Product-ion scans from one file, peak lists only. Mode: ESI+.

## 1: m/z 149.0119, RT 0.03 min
(133.9125,2)  (121.1016,3)  (121.0399,3)  (121.0288,14)  (120.9812,4)  (109.8857,2)  (107.0859,4)  (105.9634,6)  (105.0339,1)  (102.9707,16)  (93.0704,2)  (93.0342,2)  (88.9140,1)  (84.9604,100)  (79.0938,1)  (76.0931,1)  (66.8895,1)  (65.0393,3)  (63.0128,1)  (57.9443,1)  (56.9656,3)  (55.9352,2)

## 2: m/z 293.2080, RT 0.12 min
(293.2087,100)  (275.1999,10)  (261.1605,8)  (202.1074,10)  (193.1388,9)  (157.0179,5)  (147.0921,13)  (133.9318,4)  (128.9966,4)  (123.1172,9)  (123.0805,5)  (121.0651,4)  (102.0919,10)  (102.0403,4)  (93.0706,4)  (84.0815,4)  (83.9975,4)  (81.0706,8)  (77.0724,4)  (60.9258,4)

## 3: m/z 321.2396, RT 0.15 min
(321.2400,100)  (303.2298,32)  (303.0099,12)  (159.1167,14)  (147.0917,24)  (106.8784,9)

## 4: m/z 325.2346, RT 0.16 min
(325.2351,100)  (293.0062,9)  (229.9860,8)  (123.0418,10)  (118.1470,8)  (90.9283,9)  (64.9781,8)  (61.9429,6)  (50.9785,7)

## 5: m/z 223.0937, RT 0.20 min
(223.0943,100)  (205.1222,7)  (180.0813,8)  (163.0733,10)  (163.0280,7)  (157.0169,7)  (130.8579,7)  (109.1016,9)  (84.9604,11)  (84.0813,6)  (83.8877,7)  (81.0705,9)  (76.0056,7)

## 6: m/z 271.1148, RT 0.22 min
(271.1149,100)  (253.1591,23)  (197.0788,46)  (193.8864,24)  (186.2217,35)  (163.8324,18)  (154.8366,17)  (143.8401,22)  (135.9257,18)  (123.0418,54)  (117.0808,19)  (66.9412,15)  (57.0707,20)

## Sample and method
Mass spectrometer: Q Exactive
Preparation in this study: Chemical standards in plate wells, analysed by LC-MS/MS on a Q Exactive.
Sample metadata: material: chemical standards (plate 2); method: Q Exactive, re-run after instrument repair; run type: standard
Dataset: MSMS-Chooser - GNPS00002 CORRECT
MassIVE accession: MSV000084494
